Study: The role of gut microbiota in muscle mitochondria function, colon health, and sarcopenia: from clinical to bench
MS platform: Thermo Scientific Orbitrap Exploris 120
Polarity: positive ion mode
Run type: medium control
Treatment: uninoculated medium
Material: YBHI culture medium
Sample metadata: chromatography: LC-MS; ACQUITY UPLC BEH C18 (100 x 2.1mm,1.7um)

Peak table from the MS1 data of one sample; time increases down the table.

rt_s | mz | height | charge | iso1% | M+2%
190 | 685.3 | 7.6e5 | - | - | -
190 | 632.3 | 6.9e5 | - | - | -
190 | 371.1 | 5.7e5 | - | - | -
190 | 647.4 | 5.7e5 | - | - | -
190 | 332.1 | 5.5e5 | - | - | -
190 | 477.2 | 5.5e5 | - | - | -
190 | 412.2 | 5.2e5 | - | - | -
190 | 827.3 | 4.9e5 | 1 | 39 | -
190 | 181.1 | 4.8e5 | - | - | -
190 | 488.3 | 3.5e5 | - | - | -
190 | 449.2 | 3.4e5 | - | - | -
190 | 421.2 | 3.2e5 | - | - | -
190 | 644.3 | 2.8e5 | - | - | -
190 | 601.2 | 2.6e5 | - | - | -
190 | 242.1 | 2.5e5 | - | - | -
191 | 166.1 | 1.8e6 | - | - | -
192 | 183.1 | 6.6e5 | - | - | -
192 | 603.3 | 6.0e5 | - | - | -
192 | 198.1 | 5.1e5 | - | - | -
192 | 458.2 | 3.0e5 | - | - | -
192 | 341.1 | 3.6e6 | 1 | 12 | -
192 | 184.1 | 1.6e6 | - | - | -
192 | 524.3 | 1.5e6 | - | - | -
192 | 74.9 | 1.3e6 | - | - | -
192 | 79.1 | 1.2e6 | - | - | -
192 | 317.2 | 1.1e6 | - | - | -
192 | 100.1 | 5.4e5 | - | - | -
192 | 302.1 | 4.9e5 | - | - | -
192 | 394.2 | 4.4e5 | - | - | -
192 | 75.0 | 4.1e5 | - | - | -
192 | 340.1 | 4.1e5 | - | - | -
192 | 814.5 | 4.0e5 | - | - | -
192 | 258.1 | 3.7e5 | - | - | -
192 | 144.1 | 3.7e5 | - | - | -
192 | 772.4 | 3.6e5 | - | - | -
192 | 334.2 | 3.5e5 | - | - | -
192 | 147.1 | 3.4e5 | - | - | -
192 | 978.6 | 3.1e5 | - | - | -
192 | 377.2 | 2.8e5 | - | - | -
192 | 296.1 | 2.5e5 | - | - | -
192 | 125.0 | 2.2e5 | - | - | -
193 | 563.2 | 3.7e6 | 1 | 25 | 10
193 | 230.1 | 3.0e6 | 1 | 10 | -
193 | 789.3 | 2.4e6 | 1 | 47 | 19
193 | 245.2 | 1.7e6 | - | - | -
193 | 1079.6 | 1.7e6 | 1 | 62 | 21
193 | 1117.6 | 1.6e6 | 1 | 62 | -
193 | 373.2 | 1.4e6 | - | - | -
193 | 381.2 | 1.2e6 | - | - | -
193 | 696.3 | 1.1e6 | - | - | -
193 | 355.1 | 1.0e6 | - | - | -
193 | 380.2 | 9.7e5 | - | - | -
193 | 195.1 | 9.3e5 | - | - | -
193 | 371.2 | 8.5e5 | - | - | -
193 | 276.1 | 8.3e5 | - | - | -
193 | 411.2 | 7.2e5 | - | - | -
193 | 314.2 | 6.4e5 | - | - | -
193 | 83.5 | 6.0e5 | - | - | -
193 | 292.1 | 5.8e5 | - | - | -
193 | 722.4 | 5.7e5 | 1 | 39 | -
193 | 203.1 | 5.4e5 | - | - | -
193 | 604.3 | 4.3e5 | - | - | -
193 | 79.3 | 3.9e5 | - | - | -
193 | 300.2 | 3.8e5 | - | - | -
193 | 268.1 | 3.4e5 | - | - | -
193 | 852.4 | 3.4e5 | - | - | -
193 | 418.2 | 2.9e5 | - | - | -
193 | 641.3 | 2.9e5 | - | - | -
193 | 1016.5 | 2.9e5 | - | - | -
193 | 399.2 | 2.6e5 | - | - | -
193 | 364.1 | 2.6e5 | - | - | -
193 | 749.3 | 2.6e5 | - | - | -
193 | 419.1 | 2.5e5 | - | - | -
193 | 634.3 | 2.4e5 | - | - | -
193 | 495.2 | 2.3e5 | - | - | -
193 | 180.1 | 2.2e5 | - | - | -
194 | 616.2 | 1.3e6 | 1 | 29 | 14
194 | 613.2 | 5.9e5 | - | - | -
194 | 413.2 | 2.5e5 | - | - | -
194 | 173.1 | 1.7e6 | - | - | -
194 | 430.2 | 1.2e6 | - | - | -
194 | 578.3 | 9.8e5 | - | - | -
194 | 104.1 | 4.1e5 | - | - | -
195 | 300.1 | 3.7e6 | 1 | 10 | 8
195 | 277.1 | 1.9e6 | - | - | -
195 | 452.2 | 1.6e6 | - | - | -
195 | 131.1 | 1.5e6 | - | - | -
195 | 157.1 | 1.4e6 | - | - | -
195 | 433.2 | 7.8e5 | - | - | -
195 | 120.1 | 6.9e5 | - | - | -
195 | 344.0 | 6.4e5 | - | - | -
195 | 315.1 | 6.1e5 | - | - | -
195 | 470.2 | 5.6e5 | - | - | -
195 | 112.1 | 5.3e5 | - | - | -
195 | 225.1 | 4.9e5 | - | - | -
195 | 270.1 | 4.7e5 | - | - | -
195 | 197.1 | 4.2e5 | - | - | -
195 | 378.2 | 3.9e5 | - | - | -
195 | 537.2 | 3.8e5 | - | - | -
195 | 126.1 | 2.8e5 | - | - | -
195 | 185.1 | 2.6e5 | - | - | -
195 | 925.5 | 2.6e5 | - | - | -
196 | 593.2 | 2.3e6 | 1 | 31 | 10
196 | 244.1 | 1.0e6 | - | - | -
196 | 336.2 | 7.8e5 | - | - | -
196 | 902.5 | 2.7e5 | - | - | -
196 | 414.2 | 2.6e6 | 1 | 19 | -
196 | 562.3 | 8.8e5 | - | - | -
196 | 660.9 | 7.3e5 | - | - | -
196 | 679.9 | 5.4e5 | - | - | -
196 | 499.3 | 5.4e5 | - | - | -
196 | 384.0 | 5.0e5 | - | - | -
196 | 410.2 | 4.4e5 | - | - | -
196 | 661.4 | 4.2e5 | - | - | -
196 | 680.4 | 4.2e5 | - | - | -
196 | 339.2 | 4.1e5 | - | - | -
196 | 392.2 | 3.6e5 | - | - | -
196 | 808.4 | 3.5e5 | 1 | 63 | -
196 | 1022.6 | 3.5e5 | - | - | -
196 | 424.2 | 3.4e5 | - | - | -
196 | 1011.6 | 3.1e5 | - | - | -
196 | 669.4 | 2.4e5 | - | - | -
197 | 529.2 | 3.8e6 | 1 | 25 | 10
197 | 472.2 | 3.3e6 | - | - | -
197 | 209.1 | 3.3e6 | 1 | 9 | -
197 | 88.5 | 3.2e6 | - | - | -
197 | 215.1 | 2.7e6 | 1 | 25 | -
197 | 620.3 | 2.5e6 | 1 | 32 | -
197 | 528.3 | 2.2e6 | - | - | -
197 | 84.4 | 1.9e6 | - | - | -
197 | 374.2 | 1.8e6 | - | - | -
197 | 148.0 | 1.7e6 | - | - | -
197 | 983.6 | 1.6e6 | - | - | -
197 | 366.2 | 1.5e6 | - | - | -
197 | 174.1 | 1.5e6 | - | - | -
197 | 510.2 | 1.4e6 | 1 | 24 | -
197 | 842.5 | 1.4e6 | - | - | -
197 | 272.2 | 1.3e6 | - | - | -
197 | 88.6 | 1.3e6 | - | - | -
197 | 574.3 | 8.0e5 | - | - | -
197 | 812.4 | 7.3e5 | - | - | -
197 | 312.1 | 6.6e5 | - | - | -
197 | 248.1 | 6.0e5 | - | - | -
197 | 850.4 | 5.5e5 | - | - | -
197 | 257.2 | 5.5e5 | - | - | -
197 | 498.3 | 5.2e5 | - | - | -
197 | 600.3 | 4.3e5 | - | - | -
197 | 394.2 | 4.0e5 | - | - | -
197 | 724.4 | 3.4e5 | - | - | -
197 | 199.1 | 3.4e5 | - | - | -
197 | 403.2 | 3.3e5 | - | - | -
197 | 274.1 | 3.1e5 | - | - | -
197 | 549.8 | 3.0e5 | - | - | -
197 | 506.3 | 3.0e5 | - | - | -
197 | 310.1 | 2.9e5 | - | - | -
197 | 114.1 | 2.9e5 | - | - | -
198 | 177.1 | 3.0e6 | 1 | 7 | -
198 | 686.4 | 2.4e6 | 1 | 50 | -
198 | 422.2 | 8.3e5 | - | - | -
198 | 658.2 | 7.7e5 | 1 | 34 | -
198 | 859.3 | 7.0e5 | 1 | 45 | -
198 | 114.0 | 6.6e5 | - | - | -
198 | 745.4 | 6.4e5 | - | - | -
198 | 623.3 | 4.9e5 | - | - | -
198 | 783.3 | 4.7e5 | - | - | -
198 | 550.3 | 3.4e5 | - | - | -
198 | 388.2 | 3.2e5 | - | - | -
198 | 835.4 | 3.6e6 | 1 | 45 | 15
198 | 346.2 | 3.5e6 | 1 | 12 | 14
198 | 431.2 | 2.0e6 | 1 | 17 | -
198 | 435.2 | 1.7e6 | 1 | 19 | -
198 | 459.3 | 1.3e6 | 1 | 21 | -
198 | 833.4 | 1.2e6 | - | - | -
198 | 775.4 | 1.2e6 | - | - | -
198 | 1047.5 | 8.8e5 | 1 | 64 | -
198 | 518.2 | 7.0e5 | - | - | -
198 | 314.2 | 6.8e5 | - | - | -
198 | 384.2 | 6.5e5 | - | - | -
198 | 206.1 | 5.6e5 | - | - | -
198 | 261.1 | 5.5e5 | - | - | -
198 | 102.1 | 5.4e5 | - | - | -
198 | 438.2 | 4.9e5 | - | - | -
198 | 490.3 | 4.3e5 | - | - | -
198 | 447.2 | 4.1e5 | - | - | -
198 | 736.4 | 4.1e5 | - | - | -
198 | 736.9 | 3.2e5 | - | - | -
198 | 454.3 | 3.1e5 | - | - | -
198 | 428.2 | 3.0e5 | - | - | -
198 | 539.3 | 3.0e5 | - | - | -
198 | 883.5 | 2.9e5 | - | - | -
198 | 690.3 | 2.6e5 | - | - | -
198 | 651.3 | 2.5e5 | - | - | -
198 | 894.5 | 2.4e5 | - | - | -
199 | 168.1 | 7.2e5 | - | - | -
199 | 524.2 | 7.1e5 | - | - | -
199 | 338.1 | 5.2e5 | - | - | -
200 | 360.2 | 3.7e6 | 1 | 20 | -
200 | 343.2 | 2.8e6 | 1 | 15 | -
200 | 296.1 | 2.7e6 | - | - | -
200 | 440.2 | 2.7e6 | 1 | 22 | -
